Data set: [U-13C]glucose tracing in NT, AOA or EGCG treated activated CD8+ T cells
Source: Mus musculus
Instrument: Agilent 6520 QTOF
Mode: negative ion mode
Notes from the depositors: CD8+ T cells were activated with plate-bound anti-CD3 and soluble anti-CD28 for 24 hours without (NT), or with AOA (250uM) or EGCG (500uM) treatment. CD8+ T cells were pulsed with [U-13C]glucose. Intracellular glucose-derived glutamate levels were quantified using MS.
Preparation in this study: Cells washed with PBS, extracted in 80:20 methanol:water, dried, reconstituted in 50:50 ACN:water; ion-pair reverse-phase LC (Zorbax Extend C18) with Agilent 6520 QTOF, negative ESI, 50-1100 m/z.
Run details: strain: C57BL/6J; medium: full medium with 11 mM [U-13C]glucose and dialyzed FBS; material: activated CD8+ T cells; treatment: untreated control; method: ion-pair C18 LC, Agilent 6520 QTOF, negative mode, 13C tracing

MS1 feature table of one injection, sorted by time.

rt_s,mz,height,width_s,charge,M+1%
4,325.000,1.3e3,2,-,-
4,218.988,1.9e3,2,-,-
4,301.005,1.3e3,2,-,-
5,393.005,1.3e3,3,-,-
6,114.996,1.5e3,2,-,-
6,180.987,1.4e3,6,-,-
6,317.014,1.4e3,2,-,-
6,451.008,1.3e3,5,-,-
7,301.001,1.3e3,3,-,-
7,391.003,1.3e3,2,-,-
7,218.984,1.9e3,8,-,-
8,305.008,1.5e3,5,-,-
8,276.996,1.9e3,7,-,-
8,333.004,1.3e3,5,-,-
8,405.003,1.3e3,2,-,-
9,358.998,1.3e3,1,-,-
9,375.002,1.4e3,10,-,-
9,127.003,1.3e3,49,-,-
10,325.184,1.5e3,36,-,-
10,317.012,1.5e3,7,-,-
10,230.995,1.3e3,2,-,-
10,259.001,2.3e3,14,-,-
10,240.910,1.3e3,4,-,-
10,391.000,1.4e3,7,-,-
11,114.993,2.1e3,11,-,-
11,223.009,1.3e3,1,-,-
11,357.006,1.4e3,7,-,-
11,309.000,1.8e3,11,-,-
12,378.997,1.3e3,7,-,-
12,191.009,1.3e3,5,-,-
12,264.995,1.6e3,7,-,-
13,218.988,1.9e3,2,-,-
13,114.996,1.6e3,3,-,-
13,132.995,1.8e3,5,-,-
13,276.995,1.8e3,9,-,-
14,228.993,1.7e3,5,-,-
14,405.008,1.4e3,16,-,-
14,301.001,1.3e3,5,-,-
15,244.993,2.0e3,9,-,-
15,305.008,1.6e3,4,-,-
15,280.996,1.3e3,10,-,-
16,278.989,1.4e3,8,-,-
16,321.006,1.3e3,15,-,-
16,307.003,1.3e3,5,-,-
16,241.005,1.7e3,10,-,-
16,234.004,1.7e3,42,-,-
16,390.997,1.4e3,2,-,-
16,339.005,1.4e3,8,-,-
16,355.012,1.3e3,1,-,-
17,393.001,1.3e3,16,-,-
18,114.991,1.7e3,2,-,-
18,253.003,1.7e3,2,-,-
19,264.995,1.3e3,4,-,-
19,325.007,1.3e3,2,-,-
19,305.007,1.4e3,8,-,-
20,355.007,1.7e3,18,-,-
20,361.000,1.5e3,12,-,-
20,301.000,1.4e3,4,-,-
20,140.992,1.4e3,2,-,-
20,357.000,1.3e3,3,-,-
21,373.006,1.6e3,3,-,-
21,180.987,1.4e3,7,-,-
21,162.992,1.3e3,15,-,-
22,317.011,1.4e3,6,-,-
22,218.987,1.9e3,8,-,-
22,325.005,1.6e3,4,-,-
22,339.003,1.4e3,7,-,-
22,278.994,1.3e3,7,-,-
23,228.994,1.9e3,8,-,-
23,244.997,1.5e3,1,-,-
23,317.015,1.3e3,5,-,-
23,246.998,1.3e3,8,-,-
24,132.997,1.5e3,14,-,-
24,357.004,1.3e3,3,-,-
24,140.988,1.4e3,6,-,-
24,358.998,1.3e3,2,-,-
24,194.991,2.4e3,23,-,-
24,259.000,2.2e3,48,-,-
24,289.006,1.3e3,8,-,-
25,361.002,1.4e3,5,-,-
25,325.003,1.3e3,1,-,-
25,264.996,1.6e3,6,-,-
25,307.004,1.3e3,11,-,-
26,325.001,1.5e3,7,-,-
26,357.001,1.3e3,21,-,-
26,391.001,1.3e3,16,-,-
26,218.985,2.0e3,4,-,-
27,247.001,1.3e3,2,-,-
27,301.001,1.4e3,12,-,-
27,244.994,1.7e3,7,-,-
27,225.000,1.4e3,6,-,-
28,306.999,1.3e3,4,-,-
29,246.997,1.4e3,3,-,-
29,241.006,2.0e3,37,-,-
29,323.006,1.6e3,10,-,-
30,114.994,2.0e3,12,-,-
30,342.999,1.5e3,4,-,-
31,209.003,2.0e3,24,-,-
31,273.014,1.7e3,3,-,-
31,140.987,1.3e3,2,-,-
32,252.999,1.9e3,20,-,-
32,268.999,1.3e3,10,-,-
32,317.013,1.4e3,8,-,-
32,455.006,1.3e3,4,-,-
33,132.997,1.5e3,5,-,-
33,360.999,1.4e3,28,-,-
33,373.003,1.8e3,15,-,-
33,244.991,1.5e3,2,-,-
34,309.000,1.5e3,19,-,-
34,304.917,1.4e3,2,-,-
34,253.001,1.5e3,3,-,-
34,264.994,1.4e3,7,-,-
34,305.013,1.3e3,3,-,-
34,359.003,1.3e3,3,-,-
34,343.004,1.6e3,6,-,-
34,339.001,1.4e3,8,-,-
35,325.006,1.6e3,3,-,-
35,180.988,1.3e3,2,-,-
35,273.016,1.4e3,4,-,-
36,256.999,1.3e3,4,-,-
36,228.994,1.7e3,16,-,-
37,276.995,1.6e3,21,-,-
37,234.999,1.4e3,10,-,-
38,140.990,1.4e3,9,-,-
38,244.995,1.7e3,11,-,-
38,246.998,1.3e3,7,-,-
39,301.004,1.4e3,3,-,-
39,337.013,1.3e3,6,-,-
39,319.004,1.4e3,7,-,-
39,341.002,1.5e3,28,-,-
39,223.011,1.3e3,8,-,-
40,355.008,1.6e3,12,-,-
40,325.000,1.3e3,5,-,-
40,268.999,1.3e3,4,-,-
40,317.015,1.3e3,1,-,-
41,327.017,1.4e3,5,-,-
41,307.004,1.3e3,10,-,-
41,247.001,1.3e3,3,-,-
41,301.000,1.4e3,4,-,-
41,228.995,1.4e3,4,-,-
41,373.004,1.5e3,19,-,-
41,375.004,1.4e3,21,-,-
41,405.009,1.3e3,3,-,-
42,132.995,1.4e3,2,-,-
43,252.999,1.8e3,18,-,-
43,264.996,1.6e3,13,-,-
43,133.000,1.3e3,3,-,-
44,257.818,1.4e3,8,-,-
44,276.997,1.4e3,2,-,-
44,355.012,1.4e3,4,-,-
44,228.992,1.4e3,2,-,-
44,309.003,1.3e3,3,-,-
44,273.014,1.5e3,10,-,-
45,276.996,1.5e3,10,-,-
45,100.956,4.3e3,44,-,-
45,101.933,1.3e3,49,-,-
46,323.008,1.6e3,19,-,-
47,228.996,1.4e3,4,-,-
47,317.015,1.3e3,6,-,-
48,357.000,1.3e3,2,-,-
48,291.003,1.3e3,4,-,-
48,209.003,2.0e3,19,-,-
49,218.985,1.9e3,9,-,-
49,304.921,1.6e3,36,-,-
49,194.991,2.1e3,15,-,-
49,273.013,1.4e3,5,-,-
50,317.017,1.4e3,3,-,-
50,437.009,1.3e3,10,-,-
51,323.003,1.3e3,2,-,-
52,323.007,1.4e3,9,-,-
54,253.002,1.5e3,3,-,-
54,177.000,1.9e3,3,-,-
55,226.990,2.0e3,5,-,-
55,360.997,1.3e3,3,-,-
55,218.989,1.5e3,2,-,-
55,373.005,1.3e3,9,-,-
56,176.998,1.7e3,9,-,-
57,241.004,1.4e3,8,-,-
58,218.986,1.9e3,8,-,-
59,257.818,1.3e3,13,-,-
60,393.001,1.3e3,11,-,-
60,355.009,1.6e3,12,-,-
61,255.822,1.3e3,15,-,-
61,264.997,1.3e3,5,-,-
62,343.006,1.5e3,3,-,-
63,341.004,1.3e3,4,-,-
64,117.016,1.3e3,24,-,-
65,114.994,2.1e3,40,-,-
65,264.994,1.5e3,7,-,-
65,317.015,1.3e3,8,-,-
65,309.006,1.3e3,4,-,-
65,355.011,1.3e3,3,-,-
65,437.007,1.3e3,5,-,-
66,305.008,1.4e3,9,-,-
66,391.000,1.4e3,25,-,-
66,351.000,1.3e3,6,-,-
66,326.030,3.6e3,29,-,-
66,140.989,1.8e3,22,-,-
67,257.818,1.3e3,10,-,-
67,273.012,1.3e3,6,-,-
67,234.997,1.4e3,6,-,-
68,140.987,1.8e3,7,-,-
68,218.987,1.7e3,9,-,-
68,234.004,2.0e3,22,-,-
69,246.997,1.4e3,15,-,-
70,325.004,1.3e3,28,-,-
71,278.992,1.3e3,7,-,-
71,253.000,1.7e3,9,-,-
71,119.035,1.9e3,50,-,-
71,218.984,1.9e3,1,-,-
72,244.998,1.3e3,9,-,-
73,387.008,1.5e3,2,-,-
73,223.015,1.5e3,2,-,-
73,191.005,1.3e3,3,-,-
73,395.003,1.6e3,5,-,-
73,375.002,1.5e3,15,-,-
73,309.004,1.4e3,4,-,-
73,351.000,1.6e3,3,-,-
73,393.004,1.5e3,11,-,-
73,363.005,1.6e3,15,-,-
73,451.008,1.6e3,3,-,-
73,307.001,1.5e3,3,-,-
73,417.012,1.4e3,4,-,-
73,323.005,2.2e3,4,-,-
73,337.010,1.7e3,24,-,-
73,114.992,1.5e3,3,-,-
73,244.999,1.4e3,3,-,-
73,250.146,1.3e3,3,-,-
74,100.956,2.4e3,5,-,-
74,379.003,1.5e3,5,-,-
74,341.001,1.8e3,9,-,-
74,405.005,1.7e3,2,-,-
74,423.006,1.6e3,12,-,-
74,455.007,1.5e3,8,-,-
74,451.016,1.3e3,2,-,-
74,317.006,1.6e3,12,-,-
74,377.000,1.4e3,4,-,-
75,345.000,1.5e3,5,-,-
75,449.009,1.5e3,12,-,-
75,443.007,1.4e3,12,-,-
75,287.007,1.3e3,5,-,-
75,330.999,1.6e3,12,-,-
75,371.005,1.4e3,9,-,-
75,447.014,1.4e3,11,-,-
75,383.010,1.4e3,9,-,-
75,427.006,1.4e3,10,-,-
75,335.003,1.5e3,7,-,-
75,228.996,1.5e3,8,-,-
75,469.014,1.5e3,14,-,-
75,457.008,1.4e3,12,-,-
75,313.077,4.3e3,4,1,28
75,301.000,1.9e3,2,-,-
75,467.009,1.6e3,15,-,-
75,433.011,1.5e3,19,-,-
75,489.011,1.3e3,15,-,-
76,191.009,1.5e3,1,-,-
76,455.012,1.4e3,3,-,-
76,473.011,1.4e3,3,-,-
76,439.009,1.4e3,14,-,-
76,238.998,1.3e3,4,-,-
76,395.007,1.6e3,3,-,-
76,335.006,1.4e3,3,-,-
76,465.012,1.3e3,9,-,-
76,351.007,1.8e3,1,-,-
76,435.009,1.5e3,10,-,-
76,487.011,1.6e3,9,-,-
76,415.008,1.5e3,8,-,-
77,223.020,2.4e3,6,-,-
77,323.006,2.4e3,2,-,-
77,319.010,1.8e3,2,-,-
77,359.001,1.7e3,8,-,-
77,417.004,1.4e3,2,-,-
77,445.004,1.4e3,6,-,-
77,255.014,1.4e3,15,-,-
77,463.011,1.3e3,10,-,-
77,246.996,2.0e3,9,-,-
77,411.006,1.6e3,8,-,-
77,381.006,1.4e3,9,-,-
77,353.004,1.4e3,10,-,-
77,365.009,1.4e3,14,-,-
77,413.008,1.4e3,5,-,-
77,194.995,1.3e3,12,-,-
77,377.004,1.5e3,3,-,-
77,385.009,1.4e3,3,-,-
77,421.013,1.4e3,3,-,-
77,299.009,1.4e3,5,-,-
77,369.009,1.3e3,7,-,-
77,331.002,1.5e3,2,-,-
77,349.001,1.4e3,6,-,-
77,260.997,1.3e3,8,-,-
77,453.013,1.3e3,2,-,-
78,250.143,2.2e3,1,1,28
78,307.002,1.8e3,3,-,-
78,401.008,1.8e3,10,-,-
78,264.998,1.7e3,4,-,-
78,245.001,1.5e3,6,-,-
78,425.005,1.5e3,10,-,-
78,433.140,2.6e3,2,1,28
78,305.010,1.9e3,17,-,-
78,313.001,1.6e3,14,-,-
79,234.993,1.5e3,6,-,-
79,345.006,1.5e3,2,-,-
79,329.000,1.5e3,5,-,-
79,159.006,1.4e3,10,-,-
79,114.994,1.8e3,8,-,-
79,387.014,1.6e3,8,-,-
79,252.999,1.5e3,1,-,-
79,326.027,1.3e3,3,-,-
79,209.004,2.2e3,13,-,-
79,357.004,1.8e3,18,-,-
79,228.996,1.6e3,6,-,-
80,343.003,2.1e3,29,-,-
80,315.004,1.4e3,10,-,-
80,295.003,1.4e3,3,-,-
80,280.998,1.6e3,13,-,-
80,349.006,1.4e3,7,-,-
80,367.005,1.4e3,2,-,-
80,323.008,2.4e3,12,-,-
80,180.980,1.8e3,4,-,-
80,325.004,1.5e3,9,-,-
80,371.003,1.5e3,3,-,-
80,283.001,1.4e3,2,-,-
80,176.998,2.0e3,18,-,-
81,241.007,2.8e3,20,-,-
81,377.000,1.4e3,3,-,-
81,194.995,1.4e3,6,-,-
81,238.995,1.4e3,4,-,-
81,218.990,2.1e3,9,-,-
81,417.004,1.5e3,3,-,-
81,106.003,1.7e3,5,-,-
82,105.960,3.3e3,2,-,-
82,174.956,1.5e3,7,-,-
82,449.014,1.3e3,2,-,-
83,114.992,1.7e3,3,-,-
83,239.127,1.7e3,2,-,-
83,439.003,1.3e3,4,-,-
83,429.007,1.3e3,12,-,-
83,213.012,3.0e3,2,-,-
83,244.997,1.9e3,6,-,-
83,180.983,1.6e3,1,-,-
83,280.999,1.6e3,4,-,-
83,191.009,1.3e3,6,-,-
83,264.995,2.1e3,7,-,-
83,276.998,2.0e3,14,-,-
84,250.999,1.9e3,10,-,-
84,319.003,1.8e3,12,-,-
84,328.999,1.7e3,6,-,-
84,353.003,1.5e3,5,-,-
84,431.007,1.5e3,11,-,-
84,367.001,1.5e3,2,-,-
84,373.006,2.6e3,14,-,-
84,341.003,2.5e3,12,-,-
84,321.004,2.0e3,2,-,-
84,356.999,1.9e3,4,-,-
84,132.922,1.8e3,8,-,-
84,409.003,1.8e3,15,-,-
84,295.000,1.8e3,3,-,-
84,371.005,1.6e3,2,-,-
84,505.008,1.5e3,7,-,-
84,226.993,2.8e3,15,-,-
84,291.005,2.5e3,14,1,14
84,355.009,2.3e3,15,-,-
84,343.001,2.3e3,5,-,-
84,177.000,2.2e3,2,-,-
84,273.013,2.1e3,17,-,-
84,268.999,2.1e3,2,-,-
84,339.003,2.1e3,11,-,-
84,375.005,2.0e3,2,-,-
84,301.002,1.9e3,10,-,-
84,437.011,1.8e3,15,-,-
84,394.999,1.7e3,6,-,-
84,393.002,1.7e3,6,-,-
84,379.003,1.7e3,11,-,-
84,441.005,1.7e3,15,-,-
84,383.008,1.6e3,8,-,-
84,283.005,1.6e3,5,-,-
84,287.003,1.6e3,4,-,-
84,413.003,1.5e3,7,-,-
84,256.996,1.5e3,16,-,-
84,284.999,1.5e3,2,-,-
84,252.996,1.5e3,6,-,-
84,236.995,1.4e3,4,-,-
84,349.006,1.4e3,4,-,-
84,491.005,1.3e3,3,-,-
84,226.997,3.1e3,2,-,-
84,259.001,2.7e3,14,-,-
84,326.030,2.5e3,7,-,-
84,309.000,2.4e3,14,-,-
84,359.003,2.3e3,7,-,-
84,325.000,2.2e3,6,-,-
84,150.998,2.1e3,7,-,-
84,234.997,1.9e3,3,-,-
84,423.008,1.9e3,4,1,17
84,307.003,1.9e3,7,-,-
84,419.011,1.9e3,16,-,-
84,289.003,1.7e3,9,-,-
84,327.005,1.6e3,15,-,-
84,421.007,1.6e3,15,1,21
84,330.999,1.6e3,7,-,-
84,449.008,1.6e3,2,-,-
